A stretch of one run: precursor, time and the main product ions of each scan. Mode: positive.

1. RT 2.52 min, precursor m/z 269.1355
269.139;999
263.064;184
252.156;184
251.160;213
251.123;206
250.101;191
248.975;154
242.089;250
237.122;220
237.015;191
235.066;257
234.965;191
233.119;176
228.066;198
223.095;191
217.124;213
209.129;206
208.105;220
207.106;162
206.073;235
203.076;279
203.020;309
199.114;323
197.107;228
195.019;198
193.094;279
191.106;184
181.032;198
178.048;184
173.114;198
172.954;184
130.083;213
121.106;191
119.087;184
111.047;272
109.056;154

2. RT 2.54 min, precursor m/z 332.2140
314.206;175
299.156;186
298.178;142
295.138;279
295.105;136
277.115;169
267.153;197
258.100;164
257.049;147
253.086;147
252.184;147
251.138;136
250.072;164
212.070;197
205.048;153
200.104;147
185.089;153
177.105;136
176.164;136
176.101;999
174.146;158
160.066;197
159.077;251
157.122;180
150.059;131
149.060;786
139.115;136
133.098;136
122.072;153
118.052;147
113.067;147
109.054;142
105.067;142
105.035;142
95.085;180
95.048;131

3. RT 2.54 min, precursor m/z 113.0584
113.060;999
94.507;166
93.215;250

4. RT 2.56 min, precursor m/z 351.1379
351.140;999
349.184;120
342.157;153
338.120;106
334.144;79
330.109;111
315.154;74
312.353;60
305.134;125
305.058;83
304.133;153
295.123;166
293.029;79
291.201;139
289.237;148
289.088;74
280.048;111
267.159;97
250.082;301
246.102;204
223.094;120
216.039;153
209.083;79
201.013;92
193.127;125
184.056;106
177.051;116
172.101;171
171.997;116
164.047;92
157.140;190
156.080;92
136.069;92
127.023;130
97.031;120
91.049;92

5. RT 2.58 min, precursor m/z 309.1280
309.132;999
307.160;58
307.082;50
294.138;61
292.133;78
291.105;65
287.040;61
278.102;56
265.083;50
255.060;69
251.085;56
249.066;52
247.140;50
246.064;48
235.169;67
233.085;52
224.038;67
217.047;56
215.045;67
209.166;48
207.118;63
202.105;110
194.041;58
181.082;61
173.150;63
160.071;82
153.082;52
152.961;80
152.046;52
149.095;54
147.119;54
139.038;52
121.099;58
117.092;63
111.007;61
105.067;69

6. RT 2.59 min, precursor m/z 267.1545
267.158;999
259.084;94
251.163;60
250.117;75
250.069;113
249.148;98
249.117;128
233.110;124
231.140;68
231.053;90
221.109;136
213.131;113
202.110;102
200.124;109
192.093;117
189.093;75
187.081;75
185.130;102
181.082;106
169.097;109
163.071;83
161.015;34
159.120;158
155.055;64
139.143;90
136.067;79
125.094;143
120.082;64
115.085;79
108.085;79

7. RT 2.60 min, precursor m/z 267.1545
267.158;999
249.145;98
249.120;71
248.142;45
245.050;95
244.109;77
233.103;48
230.051;69
226.100;122
225.124;77
224.086;79
221.153;63
213.168;53
213.110;50
213.090;42
212.157;95
209.085;48
207.100;55
205.019;74
204.079;66
203.087;82
202.108;90
190.069;45
187.098;55
173.111;87
169.084;55
162.043;61
160.099;71
159.063;100
158.120;85
157.090;108
154.121;50
123.123;69
120.080;55
115.036;40
109.063;61

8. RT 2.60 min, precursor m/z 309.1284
309.130;999
307.162;56
307.106;50
289.145;56
288.110;56
282.128;50
278.085;47
264.173;54
263.064;79
258.199;63
248.052;52
237.109;47
235.160;52
235.090;84
234.904;47
229.071;54
228.026;79
211.057;59
207.100;68
196.063;50
192.140;50
187.121;72
185.084;68
179.083;61
178.048;56
162.992;63
158.102;95
157.127;68
139.049;50
129.072;70
123.115;86
123.081;72
121.024;75
115.047;66
105.071;63
95.084;81

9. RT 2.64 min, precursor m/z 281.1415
281.143;999
279.212;85
279.179;85
279.019;77
265.150;113
263.125;185
262.115;101
253.060;117
251.075;97
249.059;109
247.030;72
245.115;129
231.051;117
229.152;97
225.110;72
223.136;89
221.156;137
219.135;125
219.014;109
213.052;77
211.080;133
205.121;121
203.914;121
201.092;85
197.093;133
193.054;105
187.105;105
180.105;56
179.980;68
176.984;97
153.094;121
140.044;89
139.052;157
120.082;105
109.056;101
87.095;85

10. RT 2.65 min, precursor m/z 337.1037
337.105;999
335.155;88
334.158;50
330.090;107
326.093;133
321.128;61
319.140;126
315.062;107
310.059;156
303.130;72
303.078;84
296.225;95
296.077;80
295.143;76
283.079;111
279.122;80
273.080;80
259.118;99
231.098;118
231.049;92
226.061;92
225.148;61
209.042;111
203.087;141
197.071;72
183.100;118
168.086;99
160.081;149
159.073;122
157.055;111
153.045;80
139.052;103
137.077;80
121.057;141
84.079;130

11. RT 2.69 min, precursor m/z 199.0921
199.095;999
181.093;95
178.064;95
175.111;82
171.973;75
165.091;75
155.067;91
151.066;111
143.094;108
140.054;95
125.044;114
108.112;75

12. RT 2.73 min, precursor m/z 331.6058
329.104;999
322.100;370
321.116;321
320.102;481
312.106;370
311.213;333
303.068;321
301.077;456
291.147;321
282.111;395
272.084;382
271.102;469
253.152;345
252.092;395
251.114;592
249.182;493
245.090;321
235.081;370
228.128;333
223.026;333
219.102;358
219.026;333
215.065;604
211.074;358
199.128;333
199.077;444
187.078;358
187.063;345
181.042;604
177.090;333
167.069;358
158.995;333
151.039;345
150.065;358
97.025;382
93.069;333

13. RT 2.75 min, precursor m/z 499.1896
499.194;999
497.234;129
497.157;223
496.688;146
481.230;146
419.710;124
418.120;124
415.193;146
413.195;116
368.091;141
337.113;154
326.163;146
315.067;129
313.088;116
299.152;124
293.165;137
283.154;133
281.137;412
279.082;124
268.162;137
266.141;133
253.139;116
239.125;124
236.083;111
219.022;120
209.154;116
185.076;124
184.082;146
181.047;120
175.121;111
168.078;124
156.080;141
134.048;111
127.077;133
127.039;111
97.033;116

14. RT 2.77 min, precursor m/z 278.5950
271.112;476
271.060;500
267.087;452
263.151;333
261.110;452
261.071;500
255.114;523
250.860;738
247.111;785
243.102;571
242.148;999
238.107;714
237.088;690
227.098;642
209.045;428
205.090;856
201.060;571
197.059;738
175.095;619
163.079;571
163.028;619
159.078;476
155.102;357
152.966;690
138.037;357
136.053;666
135.090;666
117.044;428
113.060;571
109.102;452
99.046;642

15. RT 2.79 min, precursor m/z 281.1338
279.126;348
279.063;575
268.075;318
265.142;318
263.145;878
257.126;515
253.080;288
245.106;378
243.046;394
235.976;303
225.101;363
224.104;363
220.121;530
220.044;560
217.150;500
208.079;545
205.128;363
192.104;348
189.129;409
186.039;378
185.092;484
168.065;378
167.042;469
165.088;681
162.053;575
143.087;454
127.075;348
123.082;303
123.039;742
113.041;469
107.081;333
101.062;999
99.045;545
95.050;303
93.059;500
81.029;439

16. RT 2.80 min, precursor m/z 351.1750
351.177;999
334.195;258
333.175;258
297.206;225
292.065;166
291.171;175
289.149;308
285.190;175
285.147;216
283.154;200
283.123;200
267.127;191
266.080;166
263.119;166
247.131;216
241.005;283
239.116;241
239.086;166
234.120;325
221.014;308
195.084;275
195.060;175
188.101;233
180.036;191
179.081;225
175.132;250
167.063;200
166.096;250
163.036;166
139.049;191
138.088;258
136.076;191
129.063;366
125.098;266
125.060;241
110.074;175

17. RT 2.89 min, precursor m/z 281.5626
279.061;161
279.035;224
278.008;189
270.062;189
265.105;203
264.143;196
263.135;230
260.007;175
257.032;182
238.165;140
237.027;286
230.066;224
227.127;342
219.015;217
202.058;265
200.070;168
199.099;203
194.074;196
191.144;224
183.092;182
183.030;210
182.053;245
181.989;196
181.051;999
175.113;154
167.116;175
165.096;210
151.043;210
140.028;224
137.058;168
125.058;217
124.049;300
121.039;398
99.084;140
97.027;168
95.083;154

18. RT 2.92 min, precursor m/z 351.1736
349.164;610
341.091;944
333.211;666
332.187;555
327.082;638
317.128;694
315.166;610
313.144;583
311.050;610
308.086;694
303.035;749
291.060;610
290.039;555
281.091;666
271.052;888
267.148;583
261.118;999
258.075;971
238.091;694
236.104;916
233.063;888
210.070;999
197.081;583
192.144;638
183.102;805
181.047;583
181.025;694
176.060;721
173.094;666
157.136;638
152.080;777
143.031;971
131.086;805
129.053;749
121.041;999
116.104;916

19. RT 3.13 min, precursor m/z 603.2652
601.311;369
559.279;277
541.980;285
525.263;269
516.953;336
509.607;353
458.148;260
454.206;269
451.163;260
441.150;269
435.931;285
415.164;411
400.666;361
387.162;269
385.212;269
331.187;260
326.748;260
307.152;999
305.152;311
303.110;302
299.149;327
291.191;319
267.068;344
265.141;336
245.065;495
233.076;269
214.131;336
205.082;369
191.073;294
185.084;504
185.046;269
184.064;294
182.056;260
181.054;378
163.071;277
95.054;336

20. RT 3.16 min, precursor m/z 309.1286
309.131;999
307.150;363
291.155;65
291.102;38
291.071;54
290.144;38
285.069;46
283.121;41
273.142;40
267.077;41
266.105;41
265.079;37
257.150;46
253.031;41
250.979;46
249.037;43
239.202;45
235.138;51
219.099;38
202.044;49
195.118;40
191.003;37
189.992;37
185.086;37
181.049;75
181.017;65
178.087;40
167.111;38
162.989;48
159.072;41
158.994;54
153.091;37
137.097;51
125.069;49
111.039;59
101.000;49

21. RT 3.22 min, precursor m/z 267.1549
267.158;999
263.064;116
258.132;112
258.084;175
251.091;126
249.182;145
249.147;209
249.031;121
248.070;112
247.061;112
237.063;116
233.152;107
221.174;102
221.067;131
213.124;150
209.114;107
205.122;102
205.002;194
204.139;116
200.040;194
191.076;116
189.096;112
173.132;112
172.080;155
171.060;126
167.109;107
153.089;126
153.052;116
135.081;121
125.096;165
109.067;121
107.085;136
107.049;141
105.053;107
101.016;126
99.040;116

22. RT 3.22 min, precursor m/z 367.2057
367.209;999
365.191;305
365.157;75
365.133;153
363.111;98
352.908;89
350.193;72
349.198;179
342.783;95
336.186;95
335.707;81
331.209;95
318.951;92
308.168;81
291.194;98
289.115;89
288.127;78
267.092;78
258.004;83
257.168;118
247.068;98
240.099;86
237.063;86
233.108;95
201.094;89
192.109;72
184.074;72
183.107;86
163.076;83
153.047;78
142.076;89
123.086;89
122.072;109
121.101;86
97.068;81
83.089;92

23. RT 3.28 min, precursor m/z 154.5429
149.976;159
145.019;153
144.953;210
143.008;119
142.946;221
137.014;97
124.975;312
119.087;136
117.935;102
107.040;176
106.037;119
105.033;999
100.994;182
95.087;182

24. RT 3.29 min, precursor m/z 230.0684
230.072;999
216.026;254
215.023;490
214.934;160
214.831;170
213.168;236
213.145;104
213.098;207
213.072;217
212.098;226
211.100;217
208.987;207
207.080;160
207.051;613
199.097;264
197.010;283
196.984;349
195.074;415
181.036;226
179.104;254
178.987;302
168.173;236
164.981;283
163.073;452
163.025;217
160.990;358
151.083;160
150.105;292
150.063;302
149.060;273
120.983;302
107.038;320
105.034;886
99.043;226
97.995;75

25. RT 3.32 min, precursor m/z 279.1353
271.094;259
270.103;348
269.148;259
268.100;571
267.090;999
263.141;205
260.094;294
251.128;205
248.824;321
238.098;285
237.104;482
227.960;277
223.083;250
222.069;285
217.079;223
213.081;214
207.065;294
199.062;250
198.073;205
197.056;357
188.043;321
186.063;277
183.100;223
179.091;348
175.076;259
169.089;285
166.083;232
165.053;214
161.134;223
159.007;241
119.085;196
116.986;205
113.062;294
107.094;223
107.079;241
101.064;250

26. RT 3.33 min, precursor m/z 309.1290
309.131;999
307.157;71
299.060;71
293.176;71
291.197;91
291.186;68
291.172;126
291.089;82
289.152;76
284.068;76
268.058;68
266.229;76
261.112;73
249.166;103
237.005;65
229.107;112
226.067;85
224.089;65
219.100;73
196.052;88
196.007;73
165.089;100
161.099;85
159.100;73
159.078;97
155.112;65
145.097;100
145.049;97
141.166;103
137.058;132
135.104;103
135.079;71
125.089;65
121.099;88
99.080;88
99.046;82

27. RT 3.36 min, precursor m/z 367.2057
367.209;999
365.196;332
365.140;103
351.140;58
350.199;64
349.198;163
348.187;54
320.126;54
310.169;58
309.163;103
307.186;52
301.147;93
293.137;62
292.171;58
291.154;52
289.176;60
277.083;87
273.129;52
265.143;58
262.144;56
253.167;56
252.127;130
251.125;526
233.119;50
209.126;56
208.105;52
207.106;54
205.084;62
192.985;54
181.050;54
175.069;60
167.114;74
163.023;60
146.068;64
76.037;68
75.041;56

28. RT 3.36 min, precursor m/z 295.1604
279.149;82
278.161;172
277.155;999
259.158;111
258.110;72
252.105;85
251.088;56
249.147;82
241.153;61
237.137;98
231.052;77
219.020;74
217.161;69
217.073;101
211.141;74
211.094;69
206.113;58
205.122;69
205.093;98
193.153;80
191.087;117
189.129;82
188.090;77
181.082;77
171.146;74
161.075;64
159.056;85
151.041;101
145.097;95
135.074;56
121.103;106
121.039;236
120.089;64
101.062;61
99.046;69
97.106;69

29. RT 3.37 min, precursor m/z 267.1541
267.156;999
265.317;110
250.107;123
249.166;71
249.138;143
249.095;221
233.155;149
229.081;208
227.074;104
202.112;123
181.085;117
181.053;123
171.115;175
167.093;208
151.076;182
149.024;182
145.020;188
125.091;156
109.071;110
107.085;208
95.085;156

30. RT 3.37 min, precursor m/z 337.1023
337.103;999
335.188;265
335.147;135
326.115;185
326.047;140
321.170;185
319.222;150
319.191;125
295.126;145
291.096;190
280.148;165
277.143;145
274.187;150
273.070;125
268.218;135
267.019;180
263.092;140
253.064;120
251.135;135
239.144;185
238.083;130
222.072;125
221.079;185
219.098;120
193.154;165
193.107;140
182.054;120
161.091;140
160.124;165
157.105;160
151.040;350
151.019;145
139.046;155
133.867;120
126.060;150
121.068;125

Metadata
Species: Homo sapiens
Acquired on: maXis
Study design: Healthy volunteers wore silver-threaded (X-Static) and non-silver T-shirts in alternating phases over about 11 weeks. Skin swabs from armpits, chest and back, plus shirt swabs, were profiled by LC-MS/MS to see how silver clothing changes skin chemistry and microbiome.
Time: Week 4
Material: skin swab, lower back
Clinical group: healthy
Method: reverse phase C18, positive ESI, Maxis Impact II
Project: Lululemon clothes study
